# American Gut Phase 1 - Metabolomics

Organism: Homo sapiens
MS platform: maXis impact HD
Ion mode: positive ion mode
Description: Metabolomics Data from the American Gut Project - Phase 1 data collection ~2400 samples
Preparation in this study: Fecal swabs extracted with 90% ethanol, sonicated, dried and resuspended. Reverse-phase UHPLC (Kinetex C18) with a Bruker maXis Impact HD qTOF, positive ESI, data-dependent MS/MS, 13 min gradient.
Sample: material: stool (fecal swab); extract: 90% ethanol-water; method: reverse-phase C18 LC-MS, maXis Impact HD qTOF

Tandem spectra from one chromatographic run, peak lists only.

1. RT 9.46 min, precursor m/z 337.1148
|m/z|Intensity|
|---:|---:|
|80.946|30|
|83.082|41|
|93.066|39|
|107.967|50|
|108.054|45|
|109.095|46|
|110.109|59|
|137.130|100|
|149.136|52|
|235.246|34|
|239.802|45|
|282.272|61|
|291.218|79|
|301.121|45|
|319.315|52|
|321.313|38|
|326.752|36|
|335.173|38|

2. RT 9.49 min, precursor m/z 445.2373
|m/z|Intensity|
|---:|---:|
|87.890|11|
|107.967|6|
|132.099|4|
|171.082|6|
|233.089|5|
|236.972|6|
|277.085|10|
|286.813|4|
|294.914|4|
|331.021|9|
|341.199|8|
|344.850|6|
|358.892|6|
|366.137|6|
|399.232|14|
|400.388|6|
|428.992|5|
|430.093|4|
|443.302|28|
|443.330|40|
|443.538|4|
|445.240|100|

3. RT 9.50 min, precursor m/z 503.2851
|m/z|Intensity|
|---:|---:|
|140.068|5|
|181.088|3|
|199.016|3|
|205.202|3|
|208.908|3|
|218.127|5|
|278.913|4|
|286.820|5|
|338.233|6|
|370.334|6|
|385.277|3|
|387.026|6|
|398.970|4|
|399.225|3|
|420.973|5|
|437.124|3|
|443.299|4|
|468.078|5|
|477.412|3|
|500.375|3|
|501.341|11|
|501.697|3|
|503.285|100|

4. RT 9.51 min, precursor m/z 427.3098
|m/z|Intensity|
|---:|---:|
|90.974|9|
|190.900|3|
|211.197|6|
|259.174|4|
|269.057|8|
|291.118|4|
|307.299|6|
|396.977|7|
|409.424|5|
|410.415|7|
|425.095|4|
|425.476|6|
|427.304|100|

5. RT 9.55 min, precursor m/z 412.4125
|m/z|Intensity|
|---:|---:|
|107.957|7|
|119.088|11|
|125.099|7|
|182.867|8|
|190.900|21|
|240.911|9|
|242.285|7|
|243.855|6|
|256.174|5|
|270.188|7|
|296.151|6|
|339.191|5|
|351.141|5|
|372.172|6|
|395.407|6|
|397.412|8|
|410.484|12|
|412.409|100|

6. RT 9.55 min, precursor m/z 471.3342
|m/z|Intensity|
|---:|---:|
|80.947|4|
|132.989|6|
|133.085|4|
|137.105|5|
|173.135|6|
|215.138|4|
|218.069|7|
|311.179|4|
|364.778|3|
|409.233|3|
|411.067|3|
|414.905|3|
|430.991|3|
|452.811|4|
|468.574|5|
|469.304|5|
|471.329|100|

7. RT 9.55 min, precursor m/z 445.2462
|m/z|Intensity|
|---:|---:|
|80.946|34|
|107.961|61|
|108.043|47|
|175.060|26|
|195.094|24|
|276.886|35|
|279.146|32|
|295.890|43|
|315.093|28|
|317.185|30|
|340.781|34|
|341.187|24|
|353.212|27|
|377.224|23|
|399.184|34|
|399.236|77|
|401.248|22|
|429.093|34|
|443.265|62|
|443.301|100|

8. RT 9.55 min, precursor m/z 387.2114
|m/z|Intensity|
|---:|---:|
|123.113|31|
|198.060|28|
|206.197|25|
|221.070|19|
|277.142|25|
|284.818|31|
|287.119|17|
|295.199|25|
|324.324|19|
|329.121|30|
|334.314|23|
|339.337|46|
|341.180|29|
|363.335|33|
|384.281|24|
|385.206|16|
|385.254|100|

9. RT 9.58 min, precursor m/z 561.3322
|m/z|Intensity|
|---:|---:|
|80.948|7|
|106.962|6|
|147.078|5|
|172.093|5|
|180.113|6|
|190.905|13|
|216.032|7|
|227.122|4|
|230.148|6|
|271.116|7|
|275.937|4|
|279.235|5|
|282.278|25|
|288.008|7|
|299.308|6|
|310.317|13|
|369.032|4|
|394.228|7|
|395.056|5|
|408.760|4|
|412.155|4|
|457.259|4|
|472.335|4|
|477.270|5|
|502.229|5|
|515.318|4|
|522.986|5|
|536.355|6|
|544.509|5|
|558.363|5|
|558.391|6|
|559.118|4|
|559.274|4|
|559.381|100|
|559.514|25|
|561.325|94|

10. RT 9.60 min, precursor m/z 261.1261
|m/z|Intensity|
|---:|---:|
|181.125|7|
|231.029|5|
|245.163|6|
|261.128|100|

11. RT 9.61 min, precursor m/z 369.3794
|m/z|Intensity|
|---:|---:|
|88.047|7|
|103.086|6|
|135.005|20|
|141.088|7|
|147.110|8|
|152.999|6|
|210.185|5|
|254.136|7|
|281.089|7|
|284.806|5|
|309.168|7|
|324.324|100|
|325.337|10|
|326.337|6|
|336.315|7|
|351.249|5|

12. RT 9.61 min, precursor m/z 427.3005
|m/z|Intensity|
|---:|---:|
|90.975|8|
|147.112|5|
|259.892|4|
|333.134|4|
|385.242|3|
|425.202|5|
|425.294|7|
|427.302|100|
